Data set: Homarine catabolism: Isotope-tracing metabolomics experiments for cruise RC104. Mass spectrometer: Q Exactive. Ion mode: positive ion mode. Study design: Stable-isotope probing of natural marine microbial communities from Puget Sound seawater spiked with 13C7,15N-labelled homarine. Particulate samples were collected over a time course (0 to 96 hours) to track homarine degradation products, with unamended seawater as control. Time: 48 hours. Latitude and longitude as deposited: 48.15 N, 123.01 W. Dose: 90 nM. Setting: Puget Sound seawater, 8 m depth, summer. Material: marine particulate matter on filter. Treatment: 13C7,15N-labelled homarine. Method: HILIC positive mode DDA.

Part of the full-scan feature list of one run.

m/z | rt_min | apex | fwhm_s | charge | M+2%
136.0213 | 24.52 | 3.1e4 | 8 | - | -
335.9133 | 24.52 | 3.0e4 | 8 | - | -
253.9314 | 24.52 | 2.7e4 | 12 | - | -
144.1381 | 24.53 | 4.1e4 | 6 | - | -
62.9916 | 24.53 | 3.4e4 | 21 | - | -
250.8914 | 24.53 | 3.3e4 | 13 | - | -
128.9860 | 24.53 | 2.5e4 | 13 | - | -
480.8471 | 24.55 | 4.7e4 | 18 | - | -
93.0218 | 24.55 | 3.4e4 | 67 | - | -
188.9480 | 24.56 | 3.3e4 | 25 | - | -
227.9701 | 24.57 | 4.4e4 | 17 | - | -
233.1212 | 24.57 | 3.3e4 | 10 | - | -
107.0705 | 24.57 | 3.0e4 | 37 | - | -
62.9561 | 24.57 | 2.9e4 | 9 | - | -
116.1071 | 24.59 | 6.3e4 | 25 | - | -
497.8550 | 24.59 | 6.0e4 | 6 | - | -
88.0955 | 24.59 | 5.5e4 | 547 | - | -
652.7575 | 24.59 | 4.8e4 | 7 | - | -
81.5211 | 24.59 | 4.0e4 | 17 | - | -
455.8444 | 24.59 | 3.9e4 | 17 | - | -
833.7818 | 24.59 | 3.1e4 | 5 | - | -
228.9405 | 24.59 | 2.7e4 | 5 | - | -
139.1228 | 24.60 | 5.7e4 | 471 | - | -
603.8124 | 24.60 | 5.4e4 | 9 | - | -
112.0952 | 24.60 | 4.8e4 | 21 | - | -
128.9321 | 24.60 | 3.8e4 | 12 | - | -
266.9286 | 24.60 | 2.6e4 | 7 | - | -
61.0421 | 24.60 | 2.1e4 | 23 | - | -
128.5766 | 24.62 | 6.1e4 | 7 | - | -
604.8476 | 24.62 | 5.2e4 | 13 | - | -
235.8510 | 24.62 | 3.0e4 | 7 | - | -
117.0659 | 24.64 | 5.9e4 | 20 | - | -
129.0900 | 24.64 | 5.0e4 | 13 | - | -
292.8758 | 24.64 | 4.4e4 | 9 | - | -
564.8292 | 24.64 | 4.3e4 | 21 | - | -
110.0714 | 24.64 | 3.3e4 | 8 | - | -
168.3792 | 24.64 | 3.2e4 | 6 | - | -
214.9396 | 24.64 | 2.8e4 | 7 | - | -
160.0226 | 24.65 | 5.2e4 | 12 | - | -
626.8295 | 24.65 | 3.4e4 | 12 | - | -
602.3450 | 24.65 | 2.9e4 | 7 | - | -
629.8381 | 24.67 | 5.7e4 | 15 | - | -
438.8646 | 24.67 | 5.1e4 | 12 | - | -
79.0184 | 24.67 | 3.4e4 | 6 | - | -
477.8398 | 24.68 | 4.6e4 | 18 | - | -
62.9731 | 24.68 | 3.8e4 | 29 | - | -
250.0505 | 24.68 | 3.2e4 | 8 | - | -
694.5436 | 24.68 | 2.8e4 | 13 | - | -
294.9120 | 24.70 | 4.4e4 | 25 | - | -
724.8124 | 24.70 | 4.0e4 | 7 | - | -
246.9110 | 24.71 | 4.6e4 | 22 | - | -
488.8308 | 24.71 | 3.4e4 | 8 | - | -
128.9706 | 24.73 | 6.4e4 | 10 | - | -
198.1850 | 24.73 | 5.8e4 | 14 | - | -
63.0087 | 24.74 | 3.6e4 | 9 | - | -
608.7928 | 24.75 | 3.9e4 | 8 | - | -
232.1144 | 24.77 | 4.1e4 | 37 | - | -
128.9286 | 24.78 | 4.6e4 | 12 | - | -
81.5210 | 24.78 | 4.3e4 | 7 | - | -
586.7853 | 24.78 | 3.9e4 | 8 | - | -
93.0218 | 24.79 | 4.8e4 | 9 | - | -
652.7569 | 24.79 | 3.7e4 | 8 | - | -
86.0798 | 24.79 | 3.0e4 | 3 | - | -
235.8512 | 24.81 | 5.8e4 | 12 | - | -
360.8834 | 24.81 | 5.2e4 | 9 | - | -
336.8974 | 24.81 | 4.3e4 | 31 | - | -
214.9397 | 24.83 | 5.0e4 | 11 | - | -
128.9763 | 24.83 | 4.9e4 | 8 | - | -
686.8294 | 24.83 | 3.8e4 | 12 | - | -
656.8327 | 24.84 | 4.7e4 | 14 | - | -
117.0659 | 24.84 | 4.1e4 | 8 | - | -
128.9758 | 24.87 | 5.0e4 | 19 | - | -
273.7346 | 24.87 | 3.7e4 | 8 | - | -
771.7825 | 24.93 | 6.0e4 | 9 | - | -
128.9323 | 24.93 | 4.0e4 | 10 | - | -
65.0135 | 24.94 | 4.8e4 | 6 | - | -
